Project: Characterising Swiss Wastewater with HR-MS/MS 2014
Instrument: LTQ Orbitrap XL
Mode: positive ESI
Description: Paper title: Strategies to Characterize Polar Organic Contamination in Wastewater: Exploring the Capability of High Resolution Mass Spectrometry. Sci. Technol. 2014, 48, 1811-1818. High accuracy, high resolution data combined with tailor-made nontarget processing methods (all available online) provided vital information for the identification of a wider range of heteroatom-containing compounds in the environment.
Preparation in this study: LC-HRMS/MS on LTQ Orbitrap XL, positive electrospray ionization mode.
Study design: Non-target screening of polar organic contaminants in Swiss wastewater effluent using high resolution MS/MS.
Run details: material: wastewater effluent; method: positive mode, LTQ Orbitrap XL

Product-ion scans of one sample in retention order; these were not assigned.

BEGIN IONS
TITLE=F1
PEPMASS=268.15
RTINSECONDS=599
116.017 27
222.023 70
223.945 26
225.800 25
231.892 29
233.032 364
235.962 31
250.004 425
250.958 999
252.967 34
END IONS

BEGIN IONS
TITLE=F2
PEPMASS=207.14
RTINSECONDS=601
123.041 90
133.068 155
135.095 115
146.960 142
150.953 409
158.856 999
161.015 176
162.898 88
164.956 88
174.904 116
177.012 121
178.955 214
188.941 559
191.942 83
END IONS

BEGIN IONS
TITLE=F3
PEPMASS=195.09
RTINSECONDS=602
88.882 163
96.920 40
98.994 59
108.956 72
132.898 169
135.025 116
137.908 975
148.966 439
151.122 83
159.070 151
162.944 99
167.027 96
176.933 999
179.911 89
END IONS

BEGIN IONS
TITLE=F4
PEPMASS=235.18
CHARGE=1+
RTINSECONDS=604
105.026 21
147.043 29
160.951 28
174.916 39
178.962 999
188.027 33
188.898 143
193.035 204
206.999 44
217.078 105
END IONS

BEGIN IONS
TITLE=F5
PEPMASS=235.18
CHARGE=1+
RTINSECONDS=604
59.050 28
101.086 68
119.085 136
134.070 26
137.064 123
147.029 166
179.085 999
END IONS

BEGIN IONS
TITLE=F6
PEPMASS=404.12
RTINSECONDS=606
165.028 88
229.874 146
246.870 80
250.897 76
257.049 83
276.235 162
300.154 224
334.034 76
361.910 216
371.928 944
372.433 113
386.307 999
386.823 134
395.114 150
END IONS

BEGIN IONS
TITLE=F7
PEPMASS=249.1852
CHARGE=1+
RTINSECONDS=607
133.079 20
153.864 25
166.975 38
170.918 462
173.014 52
189.051 62
190.870 106
193.032 33
202.963 46
207.065 44
213.043 48
221.052 24
231.062 999
END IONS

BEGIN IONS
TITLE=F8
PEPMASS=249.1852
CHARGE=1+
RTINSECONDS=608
119.085 208
121.101 135
133.101 547
147.117 327
161.096 999
161.132 889
163.112 120
171.102 194
173.132 148
175.111 277
189.127 130
189.164 386
191.143 160
231.174 693
END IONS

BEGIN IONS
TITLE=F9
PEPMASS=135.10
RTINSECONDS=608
86.957 112
89.909 291
92.896 276
102.907 288
107.094 999
116.957 232
END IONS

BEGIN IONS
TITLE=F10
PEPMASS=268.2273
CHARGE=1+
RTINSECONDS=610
187.079 64
189.001 34
190.918 47
208.048 51
212.000 46
222.160 31
224.060 79
231.911 29
233.028 368
235.956 65
238.268 29
240.105 37
249.986 426
250.953 999
END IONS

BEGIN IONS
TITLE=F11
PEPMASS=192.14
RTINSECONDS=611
116.124 31
118.909 299
136.057 33
155.936 118
159.824 29
174.006 999
174.847 37
END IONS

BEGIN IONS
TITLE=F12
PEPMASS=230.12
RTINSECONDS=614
85.912 86
97.966 148
99.930 150
116.909 91
118.943 239
138.007 88
144.990 999
173.934 557
185.006 666
187.025 185
187.929 158
194.990 116
212.046 192
212.925 98
END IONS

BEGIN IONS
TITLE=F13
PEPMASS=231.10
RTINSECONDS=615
132.912 63
138.828 110
147.014 102
161.050 345
163.104 59
173.002 71
174.879 185
184.924 999
185.969 70
187.001 68
188.974 154
203.170 119
213.035 426
213.925 95
END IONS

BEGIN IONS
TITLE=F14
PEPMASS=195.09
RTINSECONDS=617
81.071 25
94.976 32
132.891 178
135.002 158
137.967 999
139.001 33
148.970 142
153.016 107
159.087 114
165.038 34
166.957 189
176.969 843
178.120 26
179.949 67
END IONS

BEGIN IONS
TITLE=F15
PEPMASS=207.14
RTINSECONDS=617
88.940 146
119.042 129
128.826 327
131.020 133
132.939 342
137.026 166
147.089 444
150.932 635
160.947 420
164.973 451
175.023 280
178.933 720
179.962 165
188.855 999
END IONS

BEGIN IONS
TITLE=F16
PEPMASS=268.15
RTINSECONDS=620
115.956 74
157.039 201
186.994 162
198.034 55
205.191 72
208.101 50
222.037 56
223.913 87
233.085 803
235.901 108
240.094 44
249.978 710
250.976 999
252.977 60
END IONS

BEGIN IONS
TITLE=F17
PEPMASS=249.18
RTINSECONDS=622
114.890 34
132.960 37
160.993 53
170.913 430
173.001 195
175.055 35
189.139 46
191.091 60
193.033 58
202.883 54
207.145 30
213.001 25
221.004 76
231.009 999
END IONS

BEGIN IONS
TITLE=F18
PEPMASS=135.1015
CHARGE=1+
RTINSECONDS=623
88.949 115
89.997 143
92.919 202
102.954 129
106.973 999
117.083 39
END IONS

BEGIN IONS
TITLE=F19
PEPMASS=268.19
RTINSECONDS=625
96.948 86
157.050 213
159.028 128
180.037 61
187.089 302
205.040 91
208.078 79
222.090 62
225.928 77
233.126 979
235.915 83
240.030 81
250.106 804
250.908 999
END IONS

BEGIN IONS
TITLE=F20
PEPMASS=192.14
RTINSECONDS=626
98.059 21
116.077 40
118.889 253
155.973 123
159.956 21
163.932 23
173.986 999
174.945 28
END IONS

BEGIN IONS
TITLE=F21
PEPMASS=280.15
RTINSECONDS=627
148.991 28
197.173 30
209.886 32
211.991 49
220.013 30
224.052 26
234.059 84
236.248 29
237.979 40
247.014 106
248.010 999
252.023 120
262.088 279
262.925 85
END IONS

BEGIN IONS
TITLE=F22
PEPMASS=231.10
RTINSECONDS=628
133.101 50
142.077 24
153.070 113
154.077 136
155.085 114
158.072 122
161.096 63
170.072 439
175.112 21
181.076 33
185.096 999
END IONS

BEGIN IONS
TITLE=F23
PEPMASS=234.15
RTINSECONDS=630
79.023 32
156.088 39
157.096 156
158.072 98
158.105 52
172.084 35
173.091 368
178.079 115
186.778 26
188.115 999
END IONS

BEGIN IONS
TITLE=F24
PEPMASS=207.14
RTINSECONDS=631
88.864 161
129.001 180
131.019 121
133.051 220
147.037 278
148.974 178
151.030 669
160.995 458
164.003 116
164.977 177
175.035 147
179.013 495
188.977 999
191.983 275
END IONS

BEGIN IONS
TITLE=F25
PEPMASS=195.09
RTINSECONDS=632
110.898 41
133.063 226
135.040 135
137.820 640
138.939 51
149.105 550
153.077 72
159.092 82
162.930 81
166.131 39
167.041 160
176.966 999
177.906 141
179.850 78
END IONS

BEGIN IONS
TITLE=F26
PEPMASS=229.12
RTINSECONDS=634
142.942 105
144.900 88
167.108 252
169.001 188
173.084 130
176.078 102
183.051 411
186.865 285
193.071 106
194.099 94
196.902 141
200.997 483
210.989 999
212.129 190
END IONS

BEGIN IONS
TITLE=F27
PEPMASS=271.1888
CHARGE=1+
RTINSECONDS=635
149.058 156
167.048 344
184.991 81
189.113 98
199.253 60
211.108 113
213.042 114
215.038 101
217.053 78
227.146 166
229.101 107
231.061 121
240.931 77
255.073 999
END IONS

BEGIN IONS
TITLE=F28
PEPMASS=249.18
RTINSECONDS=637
146.947 88
160.971 65
171.008 77
173.097 209
174.953 420
187.125 184
188.990 486
190.995 163
192.971 150
203.055 135
204.997 97
207.027 78
212.951 71
231.040 999
END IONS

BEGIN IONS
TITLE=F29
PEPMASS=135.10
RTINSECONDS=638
102.878 117
104.959 444
107.018 999
120.083 41
END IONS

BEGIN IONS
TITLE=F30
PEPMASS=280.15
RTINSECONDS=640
120.929 102
142.932 130
178.022 84
181.973 67
195.229 88
201.928 58
219.975 132
234.094 66
236.100 67
245.088 270
247.998 999
252.176 250
262.029 783
262.876 200
END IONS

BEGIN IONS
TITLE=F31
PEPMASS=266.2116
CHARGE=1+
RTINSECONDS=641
115.985 21
177.030 32
190.977 29
212.023 22
222.124 22
226.102 39
232.097 25
233.013 290
240.041 49
249.967 324
251.010 999
252.984 22
END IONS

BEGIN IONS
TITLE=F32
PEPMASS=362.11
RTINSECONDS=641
229.091 36
275.894 563
316.007 999
326.951 31
344.070 236
345.051 253
END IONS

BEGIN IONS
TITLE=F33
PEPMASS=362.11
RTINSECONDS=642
70.013 40
73.070 45
92.944 39
151.133 37
172.946 38
202.808 42
223.219 42
254.920 52
269.268 43
276.079 143
278.140 44
292.199 48
316.111 272
362.115 999
END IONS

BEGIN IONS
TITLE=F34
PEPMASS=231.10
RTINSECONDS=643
97.866 45
142.957 51
156.876 37
160.858 47
170.949 61
172.068 47
172.952 41
175.155 35
184.934 999
187.022 46
189.039 109
203.051 76
213.000 310
214.105 42
END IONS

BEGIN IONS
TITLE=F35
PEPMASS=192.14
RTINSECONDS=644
98.024 26
115.949 25
118.900 256
134.069 20
156.036 132
173.981 999
END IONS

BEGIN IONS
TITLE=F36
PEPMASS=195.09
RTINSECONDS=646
88.968 172
106.880 92
119.004 42
125.059 91
133.050 159
135.077 197
137.941 780
148.887 383
151.032 68
152.960 45
158.809 79
167.064 225
176.931 999
180.096 69
END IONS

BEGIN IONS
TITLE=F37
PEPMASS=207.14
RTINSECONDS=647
71.898 135
88.986 96
129.090 249
132.963 315
137.049 140
145.165 165
146.948 351
151.059 640
161.124 392
164.981 254
174.976 122
178.975 639
189.068 999
192.131 309
END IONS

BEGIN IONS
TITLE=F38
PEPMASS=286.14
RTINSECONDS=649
187.989 82
207.911 76
222.093 999
223.943 299
226.095 406
227.931 85
239.881 85
241.999 124
243.089 134
244.297 57
254.131 75
258.149 239
268.037 839
269.070 100
END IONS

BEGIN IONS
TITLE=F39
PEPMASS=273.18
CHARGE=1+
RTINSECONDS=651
148.990 60
167.101 259
171.211 75
174.860 62
184.880 110
201.027 117
212.888 139
214.777 61
227.078 167
231.110 88
243.015 70
245.055 211
254.987 999
257.959 127
END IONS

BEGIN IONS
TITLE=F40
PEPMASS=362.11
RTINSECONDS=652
275.956 578
315.983 999
344.025 157
345.079 36
END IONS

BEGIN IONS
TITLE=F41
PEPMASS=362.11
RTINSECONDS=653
56.958 67
71.959 61
168.901 63
181.093 58
229.776 63
276.079 621
316.110 999
344.105 139
END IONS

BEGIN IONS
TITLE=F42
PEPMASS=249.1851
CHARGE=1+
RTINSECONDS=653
147.097 54
171.029 45
172.997 66
174.917 180
187.085 107
189.076 193
191.041 76
192.912 119
203.075 159
205.146 80
207.008 163
221.069 71
231.023 999
234.058 58
END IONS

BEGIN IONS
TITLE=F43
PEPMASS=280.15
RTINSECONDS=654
91.059 95
121.050 600
143.025 710
202.013 133
211.922 281
216.986 148
220.089 352
223.865 97
226.221 100
234.202 141
245.103 299
248.048 675
262.149 999
263.068 159
END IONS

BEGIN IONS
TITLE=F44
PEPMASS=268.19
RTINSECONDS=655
191.049 25
214.987 21
222.123 28
233.031 500
236.014 46
250.038 170
250.951 999
END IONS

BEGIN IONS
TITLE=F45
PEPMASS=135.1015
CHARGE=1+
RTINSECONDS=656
91.105 235
102.917 32
106.944 999
118.833 27
END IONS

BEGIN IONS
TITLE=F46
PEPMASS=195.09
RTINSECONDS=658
109.124 53
110.941 360
123.003 93
125.009 116
132.970 233
134.853 357
137.893 780
138.965 119
148.944 325
153.019 158
162.989 119
167.041 309
176.949 999
177.968 71
END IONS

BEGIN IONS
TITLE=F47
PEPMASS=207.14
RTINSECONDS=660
89.114 126
123.005 116
128.954 93
133.076 272
144.913 290
147.032 314
150.865 477
160.999 155
165.051 250
174.910 138
179.154 197
189.040 999
190.980 302
192.111 127
END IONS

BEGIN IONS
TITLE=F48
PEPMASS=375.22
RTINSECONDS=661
255.111 52
269.102 47
290.070 52
301.199 48
307.127 45
311.073 62
315.104 45
329.015 136
331.111 41
339.127 201
343.130 202
357.022 999
358.019 485
366.044 43
END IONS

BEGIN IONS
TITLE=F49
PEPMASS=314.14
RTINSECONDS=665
136.083 27
137.980 138
158.129 125
165.947 190
184.083 28
240.124 29
254.121 45
256.120 34
268.000 255
282.077 49
286.210 31
296.019 999
305.244 28
END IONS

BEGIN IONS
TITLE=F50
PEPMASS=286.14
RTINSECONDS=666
134.982 26
200.896 999
221.946 266
222.960 22
223.886 130
226.078 40
230.125 23
240.007 22
242.048 25
254.155 46
258.072 54
268.012 190
269.125 25
270.957 24
END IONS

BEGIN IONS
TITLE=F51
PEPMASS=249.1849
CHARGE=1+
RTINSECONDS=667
132.996 57
151.015 48
161.030 90
170.948 67
172.919 62
175.058 203
178.955 47
189.048 266
193.027 64
203.046 189
204.976 57
207.109 67
213.047 132
230.966 999
END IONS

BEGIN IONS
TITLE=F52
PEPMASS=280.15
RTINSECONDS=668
206.028 273
210.161 209
217.959 74
220.008 278
222.006 83
234.117 250
235.873 162
245.118 388
248.052 795
252.086 273
261.124 134
262.017 999
263.109 425
264.947 176
END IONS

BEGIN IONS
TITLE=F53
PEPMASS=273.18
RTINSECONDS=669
92.951 42
121.075 52
148.963 296
156.931 48
166.991 999
171.024 35
185.029 121
198.965 44
211.154 178
212.999 35
227.142 70
229.178 42
245.110 66
255.036 454
END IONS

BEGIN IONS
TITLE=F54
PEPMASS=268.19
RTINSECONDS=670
115.921 35
132.905 35
159.063 48
186.901 81
191.162 43
205.089 34
224.078 36
224.947 31
225.894 41
233.050 649
239.941 30
241.205 57
250.051 397
250.935 999
END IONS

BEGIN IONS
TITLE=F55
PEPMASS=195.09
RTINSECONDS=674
82.973 65
88.868 179
109.001 172
110.929 412
133.029 275
135.044 405
137.992 641
138.974 121
148.952 584
151.144 63
153.015 74
162.902 521
167.062 343
177.022 999
END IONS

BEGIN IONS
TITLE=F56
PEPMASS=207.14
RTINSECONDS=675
88.978 193
129.017 276
131.862 81
132.924 340
145.041 94
147.113 230
149.026 447
150.916 369
161.002 175
165.054 323
174.984 193
178.998 201
188.959 999
191.992 77
END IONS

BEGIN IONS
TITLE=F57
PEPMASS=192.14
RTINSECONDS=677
98.034 32
115.925 41
118.874 200
156.006 120
159.905 30
163.901 43
173.987 999
174.915 31
END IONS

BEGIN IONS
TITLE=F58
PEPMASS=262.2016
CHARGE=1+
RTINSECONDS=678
146.955 117
176.069 74
190.035 65
200.106 99
204.124 142
207.926 221
218.087 162
219.090 193
220.066 56
222.026 274
229.020 87
236.101 153
245.996 879
247.000 999
END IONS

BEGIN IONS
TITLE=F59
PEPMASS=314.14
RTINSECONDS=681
137.957 229
159.054 42
165.955 243
168.909 40
197.220 51
207.888 55
225.993 64
229.030 135
239.962 67
256.135 119
268.114 308
286.090 157
296.089 999
297.149 38
END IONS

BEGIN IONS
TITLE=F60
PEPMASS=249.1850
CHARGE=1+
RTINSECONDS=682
147.096 82
148.877 84
171.083 90
175.047 161
189.065 314
193.049 146
203.088 185
207.067 106
216.120 78
220.900 107
222.026 209
231.038 999
231.960 102
234.281 131
END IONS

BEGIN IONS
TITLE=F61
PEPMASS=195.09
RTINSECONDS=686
89.039 138
108.885 76
110.915 153
132.921 169
135.098 142
137.084 75
137.889 999
138.837 106
149.053 370
153.060 139
163.069 564
164.914 75
166.981 370
177.031 593
END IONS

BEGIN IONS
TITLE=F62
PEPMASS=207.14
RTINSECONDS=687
89.042 318
107.002 165
128.984 119
132.948 147
146.909 273
148.959 266
151.115 400
161.156 287
164.948 570
174.937 108
179.048 935
189.098 999
190.971 120
192.074 184
END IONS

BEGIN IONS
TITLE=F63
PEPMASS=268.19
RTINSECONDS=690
115.935 86
159.047 72
183.078 142
191.135 90
222.049 74
224.982 117
225.951 205
233.035 611
236.157 191
239.103 47
240.047 116
240.744 155
250.097 741
250.983 999
END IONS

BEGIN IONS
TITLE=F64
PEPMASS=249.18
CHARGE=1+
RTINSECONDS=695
160.995 123
173.151 87
175.057 191
176.878 74
187.073 91
189.049 249
192.983 124
202.931 137
205.022 97
207.036 148
213.054 121
220.880 113
230.999 999
232.108 147
END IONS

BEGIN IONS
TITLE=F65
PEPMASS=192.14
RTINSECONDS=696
115.981 33
118.882 196
156.041 118
173.993 999
174.816 49
177.076 38
END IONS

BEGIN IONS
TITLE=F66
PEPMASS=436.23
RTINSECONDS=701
156.977 62
207.109 117
235.020 215
361.857 70
362.362 64
371.832 73
376.195 92
382.335 57
390.254 140
392.052 102
400.339 59
408.302 186
418.091 999
427.095 130
END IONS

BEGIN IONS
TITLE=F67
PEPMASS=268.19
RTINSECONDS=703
145.105 85
161.966 204
167.860 124
183.020 244
185.077 88
212.111 160
221.930 124
223.864 109
225.116 255
226.041 158
232.956 823
236.125 181
250.047 999
251.113 657
END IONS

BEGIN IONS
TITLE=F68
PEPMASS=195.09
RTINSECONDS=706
111.046 63
120.970 70
124.942 104
133.024 120
135.070 87
136.873 55
137.881 654
148.985 161
153.135 77
162.972 178
165.865 46
166.887 999
176.937 601
178.147 63
END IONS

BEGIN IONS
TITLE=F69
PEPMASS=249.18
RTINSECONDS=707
107.034 46
147.111 42
171.011 50
173.147 38
175.026 155
188.988 156
191.151 144
192.920 101
203.002 189
205.046 80
206.811 54
213.014 42
230.988 999
231.943 51
END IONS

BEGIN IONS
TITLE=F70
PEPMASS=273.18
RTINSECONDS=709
167.087 190
177.172 68
179.021 288
185.101 137
197.078 97
198.964 76
199.906 127
209.100 123
211.068 118
215.062 67
227.015 155
231.090 75
240.893 94
254.999 999
END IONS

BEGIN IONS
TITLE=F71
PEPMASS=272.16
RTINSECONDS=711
62.073 47
124.915 41
129.114 140
132.178 36
171.080 222
195.067 50
208.075 43
210.091 320
223.166 43
254.081 999
END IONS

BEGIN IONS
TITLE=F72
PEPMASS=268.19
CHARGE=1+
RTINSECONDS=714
135.876 63
160.075 75
161.970 120
194.237 71
207.978 77
211.981 431
222.027 128
225.968 230
233.117 999
236.189 103
239.145 83
250.001 855
251.037 747
253.115 79
END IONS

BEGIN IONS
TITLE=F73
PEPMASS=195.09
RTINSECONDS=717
95.006 54
110.956 95
133.017 142
135.181 70
136.029 83
137.940 999
149.004 218
151.157 82
152.843 145
158.966 81
163.002 150
166.991 668
177.046 717
180.132 62
END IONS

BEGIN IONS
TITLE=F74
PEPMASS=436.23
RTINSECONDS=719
152.140 40
234.946 100
249.986 47
293.248 45
374.376 41
390.191 66
391.897 48
393.449 42
400.262 57
404.034 64
407.842 72
417.897 142
418.413 671
427.000 999
END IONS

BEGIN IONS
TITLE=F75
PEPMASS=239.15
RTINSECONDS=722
90.968 999
132.983 111
147.020 410
178.953 208
180.994 116
181.963 332
183.060 120
195.129 158
197.082 777
202.911 219
207.036 233
211.095 408
221.015 781
224.121 106
END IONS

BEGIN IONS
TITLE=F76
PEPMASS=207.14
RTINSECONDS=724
89.014 162
129.014 175
130.979 108
133.042 434
135.105 135
145.036 214
146.929 153
148.972 216
150.921 735
165.018 348
170.917 101
174.822 95
178.989 160
188.974 999
END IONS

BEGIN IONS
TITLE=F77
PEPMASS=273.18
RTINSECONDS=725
99.932 71
100.970 48
109.064 49
123.051 55
176.959 57
179.027 224
196.975 214
198.967 57
213.138 59
227.054 160
230.913 57
245.044 60
255.013 999
258.018 62
END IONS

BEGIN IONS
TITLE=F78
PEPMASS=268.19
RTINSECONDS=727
124.126 60
183.150 97
209.121 93
210.859 95
211.935 253
224.159 68
226.141 93
231.983 151
233.006 482
235.897 141
240.001 103
250.127 598
250.941 999
253.121 93
END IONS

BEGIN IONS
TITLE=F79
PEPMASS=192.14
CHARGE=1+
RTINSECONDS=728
97.931 28
116.006 52
118.860 202
155.944 125
160.017 22
163.817 23
173.982 999
174.846 31
END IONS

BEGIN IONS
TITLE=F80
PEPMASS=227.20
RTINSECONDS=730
94.901 44
108.957 50
134.990 52
149.015 41
169.973 371
170.928 134
183.061 68
184.157 60
184.973 156
191.046 160
194.955 263
196.088 319
199.033 100
208.964 999
END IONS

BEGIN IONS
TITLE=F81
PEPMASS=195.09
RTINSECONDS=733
88.983 157
106.973 75
110.943 86
132.945 426
134.837 147
137.908 999
138.906 78
149.023 234
150.986 193
152.937 119
163.099 186
166.919 524
177.026 962
179.973 185
END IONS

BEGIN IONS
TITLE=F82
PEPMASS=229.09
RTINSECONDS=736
104.858 191
150.889 999
173.038 41
182.982 31
210.983 113
END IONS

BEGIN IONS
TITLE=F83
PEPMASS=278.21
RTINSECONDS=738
147.074 69
166.174 41
176.077 35
201.020 127
203.910 138
222.183 81
231.953 39
234.192 56
235.993 88
249.193 71
250.110 45
260.119 999
261.148 60
263.048 35
END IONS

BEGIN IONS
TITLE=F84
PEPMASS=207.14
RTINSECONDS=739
88.919 191
129.041 232
130.943 205
132.885 432
144.971 190
147.028 84
148.926 173
150.943 563
161.054 211
164.929 152
175.046 123
179.092 134
188.969 999
192.042 84
END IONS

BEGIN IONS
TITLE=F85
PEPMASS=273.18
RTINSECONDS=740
99.890 372
100.852 225
108.911 67
167.115 76
179.000 320
185.108 63
197.054 326
213.135 59
227.124 174
229.087 81
231.116 85
240.056 62
244.993 56
255.097 999
END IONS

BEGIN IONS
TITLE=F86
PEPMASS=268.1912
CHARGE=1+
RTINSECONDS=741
183.071 26
232.102 25
233.023 196
250.076 105
250.941 999
END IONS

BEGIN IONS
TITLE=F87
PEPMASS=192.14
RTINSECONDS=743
98.045 22
115.937 48
118.852 206
155.948 122
163.944 28
173.969 999
174.931 42
END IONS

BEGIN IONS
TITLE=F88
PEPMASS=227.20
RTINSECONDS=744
109.008 56
135.030 61
152.983 62
157.057 73
162.971 63
169.978 414
173.071 80
181.039 118
184.987 180
191.032 229
195.098 191
195.985 309
199.069 102
209.080 999
END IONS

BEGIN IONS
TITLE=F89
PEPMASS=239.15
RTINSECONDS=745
77.934 197
88.937 119
91.011 126
132.943 205
168.936 199
179.084 182
181.958 172
182.994 151
193.008 183
194.952 358
197.094 578
210.834 315
221.006 999
224.131 175
END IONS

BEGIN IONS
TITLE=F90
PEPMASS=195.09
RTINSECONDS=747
88.935 112
121.020 81
123.060 83
132.958 150
135.059 235
137.901 999
148.937 164
151.085 135
152.918 238
162.894 640
164.987 81
167.068 377
176.966 891
179.906 159
END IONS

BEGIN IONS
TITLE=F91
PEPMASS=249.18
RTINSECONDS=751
166.995 30
171.043 37
173.124 37
188.979 197
191.105 78
192.985 61
203.147 89
205.034 54
207.091 71
213.034 53
221.006 58
230.994 999
232.009 254
234.069 24
END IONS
